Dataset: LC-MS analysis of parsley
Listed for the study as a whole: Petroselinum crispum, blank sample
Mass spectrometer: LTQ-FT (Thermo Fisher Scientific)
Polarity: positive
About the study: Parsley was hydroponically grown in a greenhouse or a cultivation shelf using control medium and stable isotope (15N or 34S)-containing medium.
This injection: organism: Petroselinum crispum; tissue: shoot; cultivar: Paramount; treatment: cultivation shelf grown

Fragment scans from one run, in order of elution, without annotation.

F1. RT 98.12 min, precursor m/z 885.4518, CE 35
349.031 9, 353.355 6, 439.484 6, 515.186 5, 540.519 6, 557.454 6, 574.438 11, 575.153 6,
633.548 5, 682.974 6, 713.734 12, 721.434 100, 750.573 9, 759.494 11, 771.494 6, 773.026 7,
773.653 17, 782.209 6, 831.673 5, 841.457 10, 866.857 56, 867.721 27

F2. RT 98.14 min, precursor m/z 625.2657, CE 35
547.344 8, 557.355 3, 565.457 1, 575.294 3, 589.357 6, 607.312 100

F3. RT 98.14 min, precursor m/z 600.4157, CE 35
221.069 20, 222.067 16, 285.309 15, 299.332 14, 311.285 14, 378.241 15, 379.132 23, 411.346 42,
415.218 26, 447.448 13, 507.674 14, 508.465 36, 509.538 14, 516.387 12, 539.420 15, 540.330 13,
543.655 21, 557.328 36, 564.512 31, 565.506 17, 582.437 100, 583.432 93

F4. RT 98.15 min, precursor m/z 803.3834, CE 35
271.138 100, 491.355 17, 492.340 16, 493.372 5, 509.287 3, 519.602 6, 520.353 8, 523.534 5,
524.383 12, 525.449 9, 552.594 8, 640.512 4, 653.588 8, 670.674 5, 671.438 53, 689.598 3,
703.497 3, 704.687 9, 716.324 12, 757.709 4, 784.696 16, 785.700 9

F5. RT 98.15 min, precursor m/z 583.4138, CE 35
191.120 9, 209.236 7, 221.206 25, 287.301 9, 293.116 9, 341.348 9, 355.279 7, 361.413 12,
379.388 8, 419.326 9, 425.348 12, 429.494 8, 443.474 10, 491.532 83, 509.362 9, 515.443 7,
523.445 8, 539.433 14, 546.643 11, 547.533 14, 564.564 33, 565.443 100

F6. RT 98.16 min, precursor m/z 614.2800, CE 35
267.758 15, 269.090 12, 277.157 10, 356.082 9, 357.187 22, 358.024 23, 359.188 9, 415.326 11,
425.257 10, 433.436 17, 441.382 10, 446.430 11, 525.411 10, 537.095 14, 553.349 9, 554.429 9,
555.572 12, 567.659 19, 577.574 17, 595.480 100, 596.433 37, 597.457 19

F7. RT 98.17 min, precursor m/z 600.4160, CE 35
221.111 14, 222.121 17, 233.137 25, 255.219 15, 270.313 15, 313.307 12, 360.342 12, 379.299 29,
383.365 13, 411.409 37, 415.375 38, 447.378 15, 507.427 12, 508.445 40, 509.464 13, 513.242 13,
557.388 30, 564.394 19, 565.473 21, 567.458 12, 582.575 100, 583.543 81

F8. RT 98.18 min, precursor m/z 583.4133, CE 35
221.140 13, 261.285 7, 301.333 8, 343.235 7, 355.309 10, 361.368 22, 376.740 8, 377.365 8,
399.283 9, 417.481 8, 425.132 9, 429.308 9, 430.369 8, 490.045 8, 491.453 82, 509.437 9,
527.838 8, 537.483 13, 547.381 20, 564.605 39, 565.505 100, 567.264 7

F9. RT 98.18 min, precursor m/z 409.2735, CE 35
145.054 13, 159.148 12, 201.053 38, 202.147 12, 207.156 12, 209.215 14, 221.104 40, 222.102 36,
229.135 19, 231.172 13, 280.335 13, 287.314 28, 288.231 18, 300.199 49, 301.216 53, 335.322 15,
336.367 15, 353.258 13, 354.341 12, 374.390 12, 391.328 91, 392.394 100

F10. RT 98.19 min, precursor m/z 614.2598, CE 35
266.995 8, 277.256 8, 325.181 8, 356.170 14, 357.190 28, 358.170 15, 359.142 8, 415.317 14,
509.305 9, 515.351 10, 553.491 9, 554.418 9, 555.491 9, 567.553 13, 569.466 8, 572.408 11,
577.737 24, 581.522 10, 583.398 8, 595.362 100, 596.529 29, 597.355 24

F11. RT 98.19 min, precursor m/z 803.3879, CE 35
271.131 100, 403.219 4, 438.356 4, 491.493 8, 492.419 10, 493.498 5, 509.406 7, 519.335 7,
520.465 16, 523.510 11, 524.416 26, 525.351 6, 535.316 5, 551.530 4, 637.400 4, 640.713 7,
653.612 4, 671.361 71, 716.448 14, 767.610 4, 784.615 13, 785.602 6

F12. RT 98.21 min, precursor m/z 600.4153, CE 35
221.111 22, 273.043 15, 277.230 13, 289.052 11, 299.108 13, 360.330 11, 361.270 15, 365.371 11,
379.251 13, 392.448 10, 393.486 11, 411.338 45, 415.256 30, 418.425 11, 508.438 34, 539.399 13,
557.308 31, 564.436 19, 565.388 13, 567.495 10, 582.448 100, 583.353 72

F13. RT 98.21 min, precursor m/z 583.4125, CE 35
211.214 9, 221.136 14, 233.175 6, 235.227 7, 237.106 8, 361.150 11, 371.407 6, 377.437 12,
390.481 6, 399.400 6, 401.403 5, 491.499 74, 495.392 6, 508.944 6, 509.595 6, 515.454 6,
523.579 12, 547.455 11, 551.413 9, 564.507 36, 565.478 100, 567.521 7

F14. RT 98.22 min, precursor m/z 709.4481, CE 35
315.247 11, 401.417 9, 469.535 9, 494.400 10, 519.163 15, 523.790 13, 529.294 9, 537.502 11,
607.260 22, 609.215 15, 610.415 9, 617.750 10, 621.192 10, 637.004 14, 639.456 14, 648.105 10,
651.421 12, 663.398 100, 664.327 9, 679.426 9, 690.613 27, 691.546 64

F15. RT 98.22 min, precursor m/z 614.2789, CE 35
267.149 13, 345.202 18, 356.103 16, 357.133 40, 358.126 30, 373.106 11, 415.333 23, 433.129 29,
434.378 9, 441.519 9, 477.283 12, 485.322 9, 507.462 10, 525.323 9, 526.379 13, 539.430 9,
555.504 15, 568.489 13, 569.431 21, 595.426 100, 596.435 37, 597.423 35

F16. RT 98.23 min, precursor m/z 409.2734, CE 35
145.057 9, 173.095 11, 199.223 13, 201.105 25, 207.104 10, 209.098 15, 211.174 13, 213.159 9,
221.072 32, 222.136 12, 229.232 17, 231.171 16, 287.274 27, 288.230 10, 299.111 9, 300.229 42,
301.307 31, 335.240 17, 353.337 15, 373.311 9, 391.309 100, 392.337 53

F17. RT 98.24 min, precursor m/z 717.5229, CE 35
221.180 2, 227.219 1, 353.252 1, 359.265 2, 420.999 2, 439.241 18, 503.358 2, 509.593 2,
519.388 100, 520.517 6, 525.723 2, 561.709 2, 583.517 7, 587.718 1, 591.396 7, 605.411 4,
657.488 2, 659.196 3, 671.354 3, 681.575 2, 698.496 3, 699.485 11

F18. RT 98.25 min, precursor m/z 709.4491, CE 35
294.348 9, 393.679 10, 429.523 9, 454.934 9, 491.141 11, 501.467 16, 520.414 10, 537.219 11,
607.488 10, 609.361 10, 635.509 15, 649.467 18, 652.524 11, 662.625 13, 663.430 100, 664.499 37,
665.342 18, 673.640 11, 677.528 11, 690.513 62, 691.496 93, 692.638 11

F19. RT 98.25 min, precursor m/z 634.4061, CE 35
255.202 1, 313.371 1, 354.897 1, 360.231 2, 378.231 3, 396.061 1, 425.167 1, 461.500 1,
493.430 100, 494.047 1, 536.596 3, 572.554 1, 573.693 2, 575.724 2, 615.584 14, 616.526 74

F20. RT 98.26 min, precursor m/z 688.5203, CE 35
257.055 5, 300.937 6, 309.048 4, 381.309 4, 397.469 4, 409.459 3, 455.550 4, 492.597 4,
503.528 7, 530.489 4, 588.404 4, 627.620 6, 629.748 5, 630.762 8, 641.609 4, 642.448 4,
644.630 5, 651.406 4, 655.671 5, 669.640 5, 670.637 27, 671.365 100

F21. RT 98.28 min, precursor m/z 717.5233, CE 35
294.223 1, 349.247 2, 351.231 2, 429.360 2, 439.365 26, 491.479 2, 507.331 2, 519.432 100,
520.540 3, 543.672 2, 555.470 5, 583.207 4, 589.663 1, 591.291 6, 605.516 4, 629.249 3,
655.235 1, 671.356 3, 673.424 3, 698.704 5, 699.457 11, 701.219 1

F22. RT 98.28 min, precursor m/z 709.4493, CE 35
491.504 12, 499.361 11, 525.405 20, 528.617 27, 533.558 14, 537.424 12, 543.368 12, 553.353 15,
607.043 16, 607.894 21, 611.587 15, 641.840 13, 649.142 23, 663.032 87, 663.658 100, 664.699 12,
665.789 10, 672.479 9, 676.590 10, 677.497 10, 690.435 41, 691.502 28

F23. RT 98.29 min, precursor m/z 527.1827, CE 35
177.203 5, 191.134 5, 239.203 5, 249.003 5, 319.291 6, 327.202 100, 339.293 6, 341.083 6,
381.439 5, 383.299 5, 393.390 7, 403.297 5, 435.386 6, 467.290 5, 469.071 6, 477.244 5,
481.282 6, 482.335 7, 491.303 12, 495.319 14, 508.663 30, 509.393 98

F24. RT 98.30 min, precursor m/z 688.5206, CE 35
265.155 4, 301.010 6, 306.807 4, 309.031 4, 353.233 3, 397.100 5, 431.020 2, 439.518 3,
450.206 3, 459.061 3, 487.472 2, 503.157 9, 531.111 5, 577.414 3, 590.068 4, 642.133 3,
645.341 4, 656.336 3, 659.539 3, 669.823 13, 670.842 13, 671.543 100

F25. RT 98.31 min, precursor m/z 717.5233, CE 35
211.124 2, 227.187 3, 405.227 2, 407.824 2, 409.341 2, 439.289 24, 440.466 2, 467.340 1,
519.405 100, 520.525 6, 555.503 2, 565.407 1, 569.745 1, 583.503 1, 589.435 2, 591.508 3,
605.324 3, 671.405 4, 672.609 2, 698.523 4, 699.577 12, 701.633 2

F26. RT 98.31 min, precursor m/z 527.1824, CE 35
177.033 5, 178.031 5, 221.073 5, 255.068 5, 287.315 4, 300.230 4, 327.155 87, 328.196 14,
339.214 5, 358.332 9, 359.348 8, 377.371 5, 393.421 6, 417.346 4, 467.493 4, 469.260 6,
477.257 4, 483.347 6, 495.290 8, 508.491 20, 509.415 100, 510.457 10

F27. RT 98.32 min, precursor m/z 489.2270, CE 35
157.052 10, 173.096 9, 185.185 9, 207.090 12, 209.160 14, 229.104 24, 233.062 9, 247.146 29,
263.163 14, 264.316 15, 265.068 13, 293.136 64, 317.110 9, 359.201 8, 369.112 43, 383.249 100,
401.083 28, 430.360 13, 431.388 9, 445.265 7, 470.561 24, 471.449 54

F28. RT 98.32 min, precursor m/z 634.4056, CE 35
313.259 1, 360.186 1, 378.223 2, 396.090 1, 493.417 100, 536.490 2, 573.421 1, 575.741 2,
615.870 11, 616.521 70, 617.500 1

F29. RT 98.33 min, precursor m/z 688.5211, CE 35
221.004 2, 265.225 3, 301.254 5, 309.152 10, 353.059 3, 358.822 2, 396.698 4, 432.485 5,
503.370 3, 507.722 2, 515.498 2, 520.372 4, 521.383 3, 554.350 2, 583.404 4, 625.495 3,
627.309 4, 630.471 3, 669.146 6, 670.008 9, 670.755 24, 671.481 100

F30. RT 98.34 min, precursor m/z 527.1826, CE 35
191.142 5, 225.241 7, 271.095 5, 327.279 100, 328.164 11, 359.403 8, 371.251 5, 395.064 11,
403.354 5, 411.028 4, 415.323 6, 439.278 6, 448.539 4, 453.339 8, 469.063 6, 477.211 5,
491.243 7, 495.177 18, 496.191 10, 508.425 24, 509.353 98, 510.445 22

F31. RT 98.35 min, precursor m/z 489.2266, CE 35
172.985 6, 185.113 11, 203.128 13, 207.153 21, 209.160 18, 229.116 46, 231.094 7, 233.017 11,
247.136 23, 263.208 10, 265.189 21, 293.145 62, 359.221 6, 369.156 52, 383.152 100, 401.097 38,
403.056 7, 429.284 9, 430.389 9, 431.432 7, 470.442 27, 471.446 44

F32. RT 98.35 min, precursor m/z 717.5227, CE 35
275.230 6, 341.278 6, 349.412 6, 419.127 5, 420.256 6, 439.272 31, 440.275 8, 491.553 6,
498.111 7, 519.434 77, 520.471 100, 521.474 10, 559.595 5, 583.026 10, 583.645 11, 592.575 6,
605.570 8, 659.546 8, 673.510 10, 699.596 18, 700.534 22, 701.531 7

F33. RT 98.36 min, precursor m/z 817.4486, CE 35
493.322 17, 520.537 38, 535.417 17, 538.687 41, 539.368 100, 643.613 17, 701.617 27, 703.612 16,
715.667 20, 729.908 16, 730.960 30, 731.579 51, 743.604 18, 753.951 17, 757.606 36, 759.654 17,
771.340 25, 781.959 18, 788.085 34, 793.535 18, 798.714 67, 799.492 34

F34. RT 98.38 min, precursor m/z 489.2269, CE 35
157.127 7, 167.143 5, 185.106 8, 197.029 5, 203.131 10, 207.091 21, 209.141 17, 229.072 33,
231.047 8, 232.967 12, 247.059 22, 263.141 8, 264.287 21, 265.251 18, 293.074 67, 335.166 5,
369.166 49, 383.160 100, 401.183 26, 430.694 9, 470.256 16, 471.404 37

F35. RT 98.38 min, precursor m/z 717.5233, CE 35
213.879 5, 227.063 13, 287.138 6, 315.245 6, 355.411 7, 403.698 6, 419.163 6, 439.248 39,
440.295 19, 441.461 6, 465.346 7, 469.504 5, 519.385 71, 520.463 100, 521.462 12, 535.402 5,
546.677 5, 583.490 32, 591.389 9, 671.959 9, 699.751 31, 700.711 26

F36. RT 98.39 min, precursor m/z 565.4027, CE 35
253.230 7, 265.182 3, 271.137 100, 287.281 3, 309.363 8, 343.346 4, 345.298 3, 359.445 3,
393.377 2, 403.237 4, 405.474 3, 413.260 4, 425.401 3, 433.157 49, 491.469 5, 505.498 5,
507.443 7, 509.437 5, 519.424 3, 529.592 3, 546.598 9, 547.429 37

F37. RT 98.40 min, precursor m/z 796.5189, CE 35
279.153 28, 464.312 24, 467.219 28, 468.217 29, 584.127 24, 607.680 43, 608.428 24, 613.417 42,
632.539 53, 637.521 22, 647.611 26, 671.760 23, 716.194 29, 734.456 25, 735.633 52, 736.385 28,
737.424 28, 750.514 52, 752.570 44, 777.791 79, 778.608 100, 779.630 22

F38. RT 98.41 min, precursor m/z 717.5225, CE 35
335.407 7, 350.715 6, 407.957 7, 439.360 33, 440.331 16, 475.430 9, 494.507 8, 504.848 8,
519.483 94, 520.455 100, 521.452 8, 525.602 6, 560.809 9, 583.446 47, 584.483 8, 632.730 10,
659.750 7, 660.656 7, 672.325 9, 686.447 6, 699.621 24, 700.362 32

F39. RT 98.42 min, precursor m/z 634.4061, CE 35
313.388 1, 378.239 3, 396.128 1, 461.425 1, 463.358 1, 493.484 100, 536.566 2, 573.509 2,
574.530 1, 575.467 1, 597.444 1, 615.587 7, 616.507 88

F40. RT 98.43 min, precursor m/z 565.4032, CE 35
253.015 6, 265.280 3, 271.128 100, 273.152 3, 277.148 2, 281.334 7, 301.113 3, 327.347 5,
343.289 8, 344.356 2, 393.401 3, 403.145 4, 425.370 3, 433.164 41, 465.683 3, 491.560 3,
505.322 6, 507.556 3, 529.453 7, 546.929 15, 547.577 24, 548.608 3

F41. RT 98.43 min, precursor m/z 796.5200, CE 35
416.943 39, 455.420 18, 467.717 36, 496.276 22, 497.836 18, 527.541 17, 614.417 18, 620.844 19,
632.694 31, 633.677 42, 648.363 18, 653.769 15, 660.662 25, 665.600 18, 734.791 22, 736.292 17,
737.209 50, 739.586 22, 750.465 42, 777.810 45, 778.461 100, 779.295 41

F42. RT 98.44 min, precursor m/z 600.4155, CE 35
221.145 33, 223.191 21, 233.077 31, 249.105 16, 275.229 16, 299.355 18, 361.381 15, 365.354 27,
377.291 29, 379.388 21, 411.317 14, 415.316 15, 431.469 19, 507.393 69, 508.513 31, 523.467 18,
539.552 26, 556.975 14, 563.504 22, 564.426 23, 581.495 100, 582.500 83

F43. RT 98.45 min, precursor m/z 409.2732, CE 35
145.007 8, 159.051 7, 169.197 9, 173.069 8, 199.169 9, 201.074 18, 207.084 8, 209.177 19,
211.020 10, 221.142 66, 229.141 12, 231.196 9, 287.202 22, 299.343 8, 300.252 53, 317.210 9,
329.267 9, 335.328 13, 353.389 11, 373.460 13, 390.479 18, 391.326 100

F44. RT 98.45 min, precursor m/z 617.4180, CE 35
221.158 16, 225.215 7, 311.178 6, 395.347 6, 427.434 12, 445.331 11, 463.682 8, 466.359 6,
473.673 6, 519.511 6, 524.382 12, 525.476 18, 543.611 9, 558.545 10, 559.483 6, 571.692 9,
573.417 7, 580.764 22, 581.490 15, 598.437 72, 599.384 100, 600.158 6

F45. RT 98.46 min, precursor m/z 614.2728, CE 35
269.232 7, 283.023 7, 287.279 8, 355.286 10, 356.011 10, 357.073 12, 358.204 16, 359.113 9,
375.402 7, 377.433 8, 415.222 15, 439.496 9, 497.257 9, 526.492 7, 553.454 9, 555.400 11,
567.671 26, 577.318 8, 581.431 9, 595.479 100, 596.441 34, 597.396 28

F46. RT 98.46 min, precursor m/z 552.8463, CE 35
220.986 9, 367.422 10, 399.188 12, 401.333 14, 421.494 10, 422.369 15, 452.369 15, 465.386 13,
471.349 9, 479.342 8, 492.248 8, 494.432 17, 495.494 18, 496.439 19, 503.135 10, 507.023 27,
508.401 9, 517.459 24, 521.117 9, 522.210 9, 534.393 100, 535.485 54

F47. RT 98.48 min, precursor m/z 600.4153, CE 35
207.189 11, 209.183 13, 221.119 28, 233.229 18, 255.231 14, 273.246 12, 281.208 11, 287.305 12,
299.266 17, 365.412 18, 377.323 21, 379.383 17, 391.358 11, 431.156 19, 507.441 54, 508.491 14,
541.515 11, 557.539 13, 563.425 22, 564.632 15, 581.485 100, 582.452 63

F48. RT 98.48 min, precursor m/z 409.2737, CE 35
145.094 9, 157.099 10, 165.088 9, 173.064 9, 175.085 8, 201.143 22, 203.135 10, 207.191 10,
209.167 19, 211.160 11, 221.094 80, 229.106 17, 231.175 13, 263.138 9, 287.284 25, 299.158 10,
300.258 70, 317.066 12, 335.324 14, 353.237 14, 373.309 17, 391.365 100

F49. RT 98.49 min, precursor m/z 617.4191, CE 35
221.208 8, 225.274 6, 237.159 10, 273.134 7, 373.092 8, 378.454 7, 381.260 7, 430.878 8,
515.597 10, 516.586 6, 524.361 18, 525.500 16, 542.770 7, 558.853 14, 559.658 16, 563.702 7,
573.376 7, 580.419 9, 581.521 22, 598.512 81, 599.612 100, 600.648 8

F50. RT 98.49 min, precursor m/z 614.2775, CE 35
309.195 12, 335.221 7, 357.159 11, 358.210 13, 359.166 13, 363.349 8, 415.367 7, 433.370 8,
434.251 10, 459.368 9, 538.613 15, 539.500 15, 551.287 9, 553.455 18, 568.346 16, 569.422 13,
570.360 7, 577.388 14, 581.350 10, 595.448 100, 596.437 49, 597.340 32

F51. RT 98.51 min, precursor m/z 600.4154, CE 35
207.169 12, 209.062 14, 221.198 25, 233.231 17, 299.257 15, 347.379 11, 365.265 19, 377.271 38,
378.339 13, 379.367 18, 391.311 11, 417.237 15, 431.478 19, 507.369 41, 508.376 22, 523.437 13,
541.524 20, 557.414 13, 563.423 23, 564.552 22, 581.430 100, 582.507 77

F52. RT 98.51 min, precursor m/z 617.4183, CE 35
221.099 10, 233.214 8, 247.078 13, 274.877 14, 287.100 11, 311.301 9, 361.201 9, 364.393 10,
377.758 14, 429.357 8, 430.310 13, 484.122 11, 506.474 10, 524.462 16, 525.426 14, 558.525 16,
570.766 8, 580.603 11, 581.377 20, 585.469 9, 598.526 91, 599.574 100

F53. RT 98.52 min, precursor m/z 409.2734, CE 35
147.062 7, 159.063 8, 165.023 7, 183.154 9, 199.090 8, 201.118 14, 203.164 7, 209.122 14,
211.193 11, 221.175 55, 229.074 13, 231.032 8, 237.000 7, 287.219 20, 299.104 9, 300.273 52,
317.321 12, 335.271 11, 353.320 12, 373.291 14, 390.314 24, 391.283 100

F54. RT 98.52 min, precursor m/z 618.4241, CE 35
209.209 5, 221.049 12, 223.089 8, 241.051 5, 286.300 6, 311.262 5, 365.253 8, 377.105 5,
391.227 7, 427.232 6, 445.388 12, 505.455 5, 525.432 13, 526.685 7, 559.070 5, 559.757 5,
561.572 7, 568.030 7, 581.461 21, 582.588 16, 599.454 100, 600.534 50

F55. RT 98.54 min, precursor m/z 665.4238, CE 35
269.049 6, 279.243 7, 327.208 15, 366.115 6, 453.363 7, 469.315 7, 514.474 5, 519.275 9,
521.158 5, 522.532 6, 552.486 18, 566.733 10, 605.398 13, 606.408 12, 608.319 100, 609.452 10,
618.599 6, 619.631 6, 620.549 5, 633.682 6, 646.593 38, 647.567 52

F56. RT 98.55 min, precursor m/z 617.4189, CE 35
209.019 5, 221.201 7, 233.239 6, 300.149 5, 317.350 5, 365.384 5, 427.336 5, 443.349 5,
445.425 7, 463.219 6, 524.806 6, 525.599 9, 543.455 7, 557.434 8, 559.266 12, 571.463 5,
581.353 17, 582.366 14, 585.361 5, 599.521 100, 600.473 43, 601.507 5

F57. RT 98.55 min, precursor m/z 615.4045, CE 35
221.117 11, 235.225 6, 299.310 6, 323.025 6, 371.310 6, 377.258 11, 389.403 5, 390.789 5,
415.295 7, 429.370 11, 445.309 5, 461.420 5, 523.539 7, 547.205 6, 557.521 17, 568.416 6,
571.520 6, 579.661 9, 587.590 6, 596.650 31, 597.385 100, 598.320 11

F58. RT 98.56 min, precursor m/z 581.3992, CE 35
209.164 8, 221.105 10, 287.293 10, 312.281 9, 343.396 8, 351.330 8, 365.323 10, 371.452 7,
373.314 12, 395.430 12, 413.391 25, 417.286 12, 479.448 8, 481.407 9, 489.517 11, 505.468 11,
507.240 11, 523.303 25, 539.597 12, 545.529 9, 562.590 24, 563.466 100

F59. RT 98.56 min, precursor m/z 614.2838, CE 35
231.210 9, 269.153 9, 289.281 9, 354.892 9, 356.079 9, 357.099 26, 358.186 18, 359.305 14,
405.305 10, 433.246 11, 539.390 11, 541.222 9, 553.421 13, 556.546 9, 563.997 9, 567.563 10,
568.306 14, 577.543 20, 581.431 14, 595.415 100, 596.580 39, 597.473 18

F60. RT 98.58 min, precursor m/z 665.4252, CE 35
475.289 9, 477.155 12, 481.493 9, 494.563 6, 523.472 14, 551.455 13, 552.374 45, 553.426 18,
564.581 6, 577.325 8, 597.847 6, 598.998 12, 604.393 13, 605.465 9, 606.536 12, 607.996 100,
608.717 42, 609.612 19, 619.437 7, 629.403 7, 646.549 43, 647.530 32
